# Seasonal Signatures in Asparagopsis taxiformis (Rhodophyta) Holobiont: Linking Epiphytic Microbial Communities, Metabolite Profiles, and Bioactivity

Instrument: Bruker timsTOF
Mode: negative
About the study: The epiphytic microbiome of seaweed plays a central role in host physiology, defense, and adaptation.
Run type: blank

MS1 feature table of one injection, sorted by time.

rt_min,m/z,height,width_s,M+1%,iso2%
2.22,204.9706,1.4e3,16,-,-
2.31,144.9647,1.2e3,10,-,-
2.31,350.8700,1.1e3,13,-,-
2.32,264.9081,1.5e3,46,-,-
2.36,270.9424,1.4e3,13,-,-
2.51,204.9708,1.5e3,26,-,-
2.56,201.0255,1.6e3,27,-,-
2.72,172.9579,1.6e3,81,-,-
2.87,115.9727,1.7e3,45,-,-
2.96,270.9428,1.4e3,9,-,-
3.08,350.8694,1.2e3,6,-,-
3.16,264.9082,1.4e3,28,-,-
3.23,278.8797,1.2e3,20,-,-
3.27,132.9228,1.3e3,13,-,-
3.37,201.0256,1.2e3,14,-,-
3.49,244.9060,1.2e3,14,-,-
3.59,172.9579,1.3e3,11,-,-
3.77,370.8734,1.3e3,9,-,-
3.94,264.9082,1.8e3,82,-,-
4.02,118.9512,1.4e3,8,-,-
4.11,344.8522,1.6e3,27,-,-
4.16,224.9156,1.8e3,68,-,-
4.21,306.8970,1.4e3,57,-,-
4.35,500.8142,1.5e3,49,-,-
4.50,288.8871,1.7e3,109,-,-
4.50,144.9646,1.4e3,9,-,-
4.52,134.9729,1.3e3,6,-,-
4.54,417.8573,1.6e3,38,-,-
4.55,450.8196,1.7e3,58,-,-
4.57,370.8725,1.5e3,56,-,-
4.59,364.8735,1.7e3,63,-,-
4.59,184.9676,1.1e3,7,-,-
4.61,410.8239,1.4e3,25,-,-
4.64,278.8797,1.7e3,115,-,-
4.64,166.9572,1.5e3,12,-,-
4.64,436.8414,1.2e3,7,-,-
4.66,156.9429,1.2e3,23,-,-
4.73,347.8860,1.9e3,52,-,-
4.73,456.8336,1.8e3,70,-,-
4.74,232.9751,1.4e3,8,-,-
4.85,264.9078,1.7e3,19,-,-
4.85,154.9472,1.5e3,29,-,-
4.95,143.1074,1.6e3,4,-,-
4.95,458.8272,1.4e3,28,-,-
4.97,184.9677,1.8e3,21,-,-
4.97,367.8818,1.7e3,49,-,-
4.97,134.9731,1.4e3,22,-,-
5.02,352.8631,1.9e3,86,-,-
5.02,434.8492,1.6e3,10,-,-
5.02,612.7954,1.5e3,52,-,-
5.07,416.8999,1.5e3,16,-,-
5.07,286.8903,1.3e3,16,-,-
5.18,115.9726,1.9e3,132,-,-
5.21,403.9417,1.4e3,16,-,-
5.23,184.9677,1.4e3,8,-,-
5.27,264.9084,1.3e3,15,-,-
5.35,279.0699,1.8e3,21,-,-
5.37,443.1404,1.9e3,12,-,-
5.37,594.9246,1.3e3,8,-,-
5.39,367.0232,1.8e3,21,-,-
5.39,488.9595,1.5e3,16,-,-
5.48,546.1451,1.8e3,6,-,-
5.66,144.9647,1.4e3,12,-,-
5.71,132.9225,1.1e3,5,-,-
5.73,142.9959,1.3e3,6,-,-
5.75,364.8748,1.6e3,37,-,-
5.80,401.8700,2.0e3,84,-,-
5.80,291.8954,1.3e3,10,-,-
5.82,224.9158,1.0e3,7,-,-
5.83,564.7917,1.4e3,16,-,-
5.85,370.8728,1.3e3,36,-,-
5.87,408.8549,2.0e3,63,-,-
5.89,500.8147,1.4e3,27,-,-
5.89,132.9231,1.2e3,9,-,-
5.90,368.8836,1.8e3,76,-,-
5.90,397.8599,1.1e3,6,-,-
5.94,628.7704,1.3e3,6,-,-
5.95,436.8416,1.2e3,7,-,-
5.97,381.8708,1.4e3,9,-,-
5.97,311.8931,1.3e3,8,-,-
6.01,116.9603,1.2e3,17,-,-
6.02,264.9082,1.5e3,92,-,-
6.02,528.8052,1.2e3,5,-,-
6.04,450.8273,1.6e3,49,-,-
6.06,160.9493,1.6e3,20,-,-
6.06,470.8394,1.0e3,9,-,-
6.07,718.7596,1.3e3,14,-,-
6.09,425.8458,1.4e3,35,-,-
6.09,142.9958,1.4e3,16,-,-
6.11,375.8695,2.0e3,65,-,-
6.11,288.8878,1.6e3,144,-,-
6.11,556.7945,1.5e3,77,-,-
6.13,372.8638,1.0e3,9,-,-
6.14,562.7992,1.5e3,52,-,-
6.14,500.8161,1.3e3,11,-,-
6.14,261.0592,1.3e3,29,-,-
6.18,522.8056,1.9e3,95,-,-
6.19,436.8418,1.5e3,15,-,-
6.25,144.9651,1.5e3,33,-,-
6.27,474.8476,1.3e3,72,-,-
6.29,628.7698,1.3e3,39,-,-
6.31,337.2055,1.3e3,11,-,-
6.35,116.9602,1.3e3,12,-,-
6.37,458.8272,1.9e3,110,-,-
6.37,239.0596,1.8e3,4,-,-
6.42,824.7235,1.8e3,77,-,-
6.42,416.8987,1.7e3,88,-,-
6.42,373.8846,1.0e3,5,-,-
6.44,381.8712,1.4e3,7,-,-
6.46,144.9655,1.7e3,11,-,-
6.47,384.8759,1.9e3,86,-,-
6.47,540.8179,1.6e3,73,-,-
6.47,364.8756,1.6e3,18,-,-
6.53,294.1789,1.5e3,11,-,-
6.53,209.1554,1.3e3,4,-,-
6.55,317.1765,1.8e3,9,-,-
6.55,423.1406,1.8e3,8,-,-
6.58,475.1778,1.2e3,4,-,-
6.64,116.9601,1.1e3,9,-,-
6.81,437.1554,1.6e3,4,-,-
6.81,331.1915,1.6e3,7,-,-
6.86,144.9649,1.3e3,19,-,-
6.88,339.2355,1.2e3,10,-,-
6.93,172.9578,1.3e3,8,-,-
6.95,351.1607,1.5e3,4,-,-
6.97,457.1249,1.4e3,7,-,-
7.04,294.1791,1.0e3,8,-,-
7.08,368.8850,1.2e3,17,-,-
7.10,120.9488,1.4e3,23,-,-
7.14,341.2514,1.7e3,69,-,-
7.16,425.2572,1.8e3,4,-,-
7.20,469.1789,1.6e3,68,-,-
7.21,577.1046,1.9e3,6,-,-
7.21,474.1792,1.5e3,21,-,-
7.23,449.1592,2.0e3,7,-,-
7.23,354.8595,1.6e3,60,-,-
7.23,643.0758,1.4e3,6,-,-
7.23,537.1118,1.4e3,7,-,-
7.29,248.8952,1.5e3,9,-,-
7.33,471.1784,1.0e3,10,-,-
7.35,451.3424,1.8e3,7,-,-
7.37,353.2151,1.6e3,8,-,-
7.47,591.1213,1.9e3,7,-,-
7.47,397.1583,1.8e3,6,-,-
7.55,473.1778,1.9e3,89,-,-
7.57,451.3418,2.0e3,6,-,-
7.61,472.1780,1.9e3,58,-,-
7.61,294.1798,1.3e3,6,-,-
7.61,144.9648,1.3e3,14,-,-
7.63,641.1752,1.5e3,30,-,-
7.63,156.9548,1.5e3,64,-,-
7.63,327.2726,1.1e3,8,-,-
7.64,204.9709,1.2e3,11,-,-
7.73,429.2854,1.8e3,6,-,-
7.76,144.9647,1.3e3,16,-,-
7.81,240.0786,1.3e3,9,-,-
7.85,261.0593,1.5e3,73,-,-
7.87,447.2563,1.5e3,30,-,-
7.87,248.8951,1.5e3,43,-,-
7.89,474.1782,1.5e3,19,-,-
7.93,575.2032,1.8e3,51,-,-
8.06,443.3009,1.9e3,16,-,-
8.06,405.1560,1.6e3,53,-,-
8.06,420.1527,1.6e3,10,-,-
8.15,723.5402,1.6e3,27,-,-
8.15,470.2400,1.5e3,51,-,-
8.17,472.1781,1.3e3,10,-,-
8.24,490.2700,1.5e3,39,-,-
8.33,299.2587,1.3e3,27,-,-
8.36,327.2720,2.0e3,72,-,-
8.36,761.5149,1.3e3,48,-,-
8.39,531.3429,1.4e3,58,-,-
8.42,489.2024,1.5e3,41,-,-
8.51,363.1554,1.2e3,17,-,-
8.54,427.2382,1.6e3,35,-,-
8.58,118.9694,1.2e3,19,-,-
8.61,495.3657,1.9e3,53,-,-
8.61,172.9578,1.9e3,107,-,-
8.61,387.2906,1.7e3,51,-,-
8.67,617.1454,1.6e3,26,-,-
8.67,917.6186,1.2e3,13,-,-
8.70,325.2740,1.7e3,26,-,-
8.76,529.2036,1.9e3,80,-,-
8.76,403.2880,1.8e3,87,-,-
8.80,373.2766,1.8e3,34,-,-
8.83,236.1051,1.6e3,108,-,-
8.83,465.2520,1.5e3,79,-,-
8.83,475.2515,1.3e3,26,-,-
8.86,977.6398,1.8e3,43,68,-
8.89,397.2744,1.8e3,32,-,-
8.92,119.0349,1.9e3,36,-,-
8.92,299.2589,1.5e3,19,-,-
8.95,604.1888,1.6e3,41,-,-
8.98,353.2144,1.9e3,7,-,-
8.98,240.9079,1.9e3,22,-,-
8.98,551.1978,1.6e3,43,-,-
8.98,489.3909,1.6e3,17,-,-
8.98,178.9450,1.5e3,26,-,-
8.98,294.1791,1.4e3,103,-,-
9.04,522.2207,1.4e3,36,-,-
9.11,152.8835,1.9e3,51,-,-
9.11,587.2379,1.7e3,94,-,-
9.14,397.2546,1.5e3,36,-,-
9.14,624.2151,1.3e3,19,-,-
9.14,489.1895,1.3e3,56,-,-
9.20,489.2339,1.4e3,49,-,-
9.20,234.9203,1.3e3,30,-,-
9.23,389.2435,1.9e3,87,-,-
9.23,316.8893,1.9e3,73,-,-
9.23,239.9118,1.6e3,55,-,-
9.23,254.9266,1.4e3,28,-,-
9.23,374.8600,1.3e3,36,-,-
9.26,470.2882,1.9e3,49,-,-
9.26,162.9823,1.9e3,15,-,-
9.30,376.8556,1.8e3,45,-,-
9.30,275.0540,1.2e3,21,-,-
9.33,290.9031,1.5e3,40,-,-
9.33,503.2083,1.1e3,26,-,-
9.39,624.2156,1.4e3,32,-,-
9.42,447.2966,1.8e3,73,-,-
9.42,547.2052,1.8e3,39,-,-
9.45,625.2122,1.7e3,66,-,-
9.48,174.9534,1.5e3,30,-,-
9.48,702.5414,1.4e3,25,-,-
9.48,721.5448,1.3e3,28,-,-
9.52,747.2105,1.6e3,21,-,-
9.55,519.2575,1.8e3,94,-,-
9.58,667.3132,1.9e3,109,-,-
9.64,140.9379,1.3e3,26,-,-
9.67,353.3417,1.6e3,19,-,-
9.70,668.3146,1.4e3,23,-,-
9.70,519.2403,1.3e3,8,-,-
9.77,412.2587,1.5e3,13,-,-
9.77,138.9400,1.5e3,28,-,-
9.80,761.5425,1.9e3,19,-,-
9.80,564.2497,1.7e3,73,-,-
9.80,537.0361,1.5e3,23,-,-
9.80,737.4962,1.4e3,9,-,-
9.80,436.2985,1.3e3,21,-,-
9.83,369.3007,1.7e3,17,-,-
9.86,488.3664,1.3e3,30,-,-
9.89,520.2592,1.7e3,30,-,-
9.92,688.3149,1.6e3,24,-,-
10.02,216.8328,1.6e3,38,-,-
10.02,172.9102,1.5e3,45,-,-
10.02,275.0544,1.3e3,19,-,-
10.05,150.9986,1.5e3,24,-,-
10.05,507.2813,1.4e3,28,-,-
10.08,194.9885,1.8e3,36,-,-
10.08,357.2830,1.5e3,32,-,-
10.11,668.3158,1.8e3,21,-,-
10.11,174.9822,1.7e3,28,-,-
10.11,352.2047,1.2e3,13,-,-
10.14,144.9917,1.9e3,72,-,-
10.14,833.6760,1.8e3,32,-,-
10.18,702.3024,1.3e3,13,-,-
10.21,680.2758,1.5e3,41,-,-
10.21,359.2625,1.5e3,11,-,-
10.24,953.4148,1.5e3,26,-,-
10.24,557.2660,1.4e3,28,-,-
10.27,383.3527,1.8e3,22,-,-
10.27,756.5689,1.7e3,41,-,-
10.27,381.3739,1.6e3,7,-,-
10.27,240.9081,1.4e3,55,-,-
10.30,473.2805,1.9e3,74,-,-
10.30,239.0934,1.6e3,24,-,-
10.36,704.9338,1.9e3,17,89,-
10.36,720.5932,1.6e3,13,-,-
10.36,720.6683,1.5e3,9,-,-
10.39,618.2808,1.9e3,15,-,-
10.39,705.0483,1.8e3,21,-,-
10.39,631.2880,1.8e3,104,-,-
10.39,705.7554,1.6e3,13,-,-
10.39,512.2603,1.5e3,68,-,-
10.39,733.2645,1.5e3,11,-,-
10.42,598.5405,1.8e3,11,-,-
10.42,705.8789,1.8e3,15,-,-
10.42,626.5716,1.7e3,27,-,-
10.42,705.9583,1.7e3,7,-,-
10.42,364.1861,1.5e3,36,-,-
10.45,673.5619,1.8e3,19,-,-
10.45,662.5814,1.8e3,13,-,-
10.45,545.2370,1.7e3,63,-,-
10.45,913.2596,1.6e3,15,-,-
10.45,718.1163,1.4e3,9,-,-
10.49,705.1775,1.9e3,21,-,-
10.49,705.7197,1.9e3,15,-,-
10.49,695.5461,1.8e3,17,-,-
10.49,602.3563,1.7e3,67,-,-
10.49,989.7317,1.7e3,24,-,-
10.49,586.5310,1.7e3,21,-,-
10.49,121.0294,1.6e3,55,-,-
10.49,691.5315,1.5e3,9,-,-
10.52,524.3417,1.8e3,81,-,-
10.55,199.1701,1.9e3,56,-,-
10.55,471.2232,1.5e3,7,-,-
10.58,275.0544,2.0e3,82,-,-
10.58,661.3720,1.7e3,40,-,-
10.58,669.6037,1.7e3,46,-,-
10.58,174.0770,1.6e3,29,-,-
10.58,347.2992,1.5e3,9,-,-
10.58,563.2489,1.5e3,11,-,-
10.61,345.2829,1.9e3,82,-,-
10.64,603.3515,1.8e3,80,-,-
10.64,541.3501,1.5e3,58,-,-
10.70,1211.7517,1.7e3,11,87,-
10.70,144.9918,1.6e3,12,-,-
10.70,488.3662,1.3e3,18,-,-
10.72,129.0556,1.6e3,47,-,-
10.72,364.1860,1.6e3,25,-,-
10.72,557.2661,1.5e3,14,-,-
10.76,547.3847,1.7e3,37,-,-
10.79,692.2699,1.9e3,30,-,-
10.79,702.2981,1.8e3,7,-,-
10.79,527.3091,1.7e3,84,-,-
10.79,327.2724,1.7e3,21,-,-
10.84,760.6194,1.9e3,43,-,-
10.84,459.3477,1.6e3,7,-,-
10.84,733.2640,1.5e3,8,-,-
10.84,822.5469,1.5e3,25,-,-
10.87,657.5122,1.9e3,40,-,-
10.87,380.7138,1.8e3,38,-,-
10.89,174.9826,1.9e3,47,-,-
10.89,602.3563,1.7e3,67,-,-
10.89,765.5156,1.5e3,20,-,-
10.89,630.3688,1.4e3,34,-,-
10.89,774.5429,1.3e3,8,-,-
10.89,820.5599,1.2e3,14,-,-
10.92,661.3751,1.8e3,26,-,-
10.92,749.5419,1.8e3,33,-,-
10.92,665.4884,1.6e3,45,-,-
10.92,423.4200,1.5e3,22,-,-
10.92,781.5832,1.5e3,17,-,-
10.94,645.5744,1.7e3,51,-,-
10.94,311.1689,1.7e3,32,-,-
10.94,547.3702,1.7e3,23,-,-
10.94,756.5313,1.6e3,52,-,-
10.94,359.2620,1.5e3,51,-,-
10.94,631.4610,1.5e3,29,-,-
10.94,288.7783,1.4e3,22,-,-
10.94,171.1388,1.4e3,21,-,-
10.96,755.4254,1.9e3,59,-,-
10.96,617.3666,1.5e3,45,-,-
10.96,655.3558,1.2e3,10,-,-
10.99,670.6019,1.9e3,20,-,-
10.99,659.3349,1.7e3,47,-,-
10.99,187.8769,1.6e3,21,-,-
10.99,383.3526,1.6e3,36,-,-
10.99,640.3008,1.6e3,6,-,-
10.99,615.3241,1.6e3,70,-,-
10.99,660.3794,1.6e3,38,-,-
10.99,543.4413,1.5e3,12,-,-
10.99,688.3592,1.3e3,17,102,-
11.01,545.2095,1.9e3,44,-,-
11.01,773.6325,1.8e3,55,-,-
11.01,765.5549,1.5e3,39,-,-
11.01,134.8652,1.5e3,21,-,-
11.01,495.3164,1.4e3,22,-,-
11.01,738.4707,1.4e3,22,-,-
11.04,253.0933,1.9e3,48,-,-
11.04,804.5768,1.9e3,35,-,-
11.04,380.7138,1.8e3,38,-,-
11.04,100.9336,1.8e3,40,-,-
11.04,649.5068,1.7e3,13,-,-
11.04,162.1026,1.3e3,9,-,-
11.06,341.1737,1.8e3,47,-,-
11.06,691.5213,1.6e3,45,-,-
11.06,189.0589,1.3e3,11,-,-
11.06,669.4075,1.2e3,8,-,-
11.08,179.0380,1.8e3,26,-,-
11.08,780.5191,1.8e3,26,-,-
11.08,621.4803,1.8e3,52,-,-
11.08,216.8329,1.8e3,45,-,-
11.08,780.5847,1.6e3,30,-,-
11.08,524.3403,1.5e3,7,-,-
11.08,747.5432,1.5e3,19,-,-
11.08,540.3926,1.3e3,7,-,-
11.08,503.4170,1.2e3,13,-,-
11.08,688.4480,1.2e3,13,-,-
11.10,631.3660,1.7e3,66,-,-
11.10,1000.5130,1.7e3,13,-,-
11.10,605.4785,1.6e3,11,-,-
11.10,688.4878,1.6e3,24,-,-
11.10,754.5495,1.5e3,10,-,-
11.10,757.5251,1.5e3,34,-,-
11.10,756.6335,1.3e3,8,-,-
11.12,449.4358,1.6e3,11,-,-
11.12,781.5162,1.5e3,10,-,-
11.12,605.4461,1.3e3,33,-,-
11.12,839.5390,1.2e3,8,-,-
11.14,689.3086,1.6e3,9,-,-
11.14,444.1422,1.4e3,13,-,-
11.14,825.6435,1.4e3,19,-,-
11.16,634.2930,1.9e3,5,-,-
11.16,130.9440,1.9e3,38,-,-
11.16,591.4619,1.8e3,33,-,-
11.16,172.9105,1.7e3,51,-,-
11.16,663.4018,1.5e3,18,-,-
11.16,299.2593,1.4e3,21,-,-
11.16,294.1793,1.3e3,8,-,-
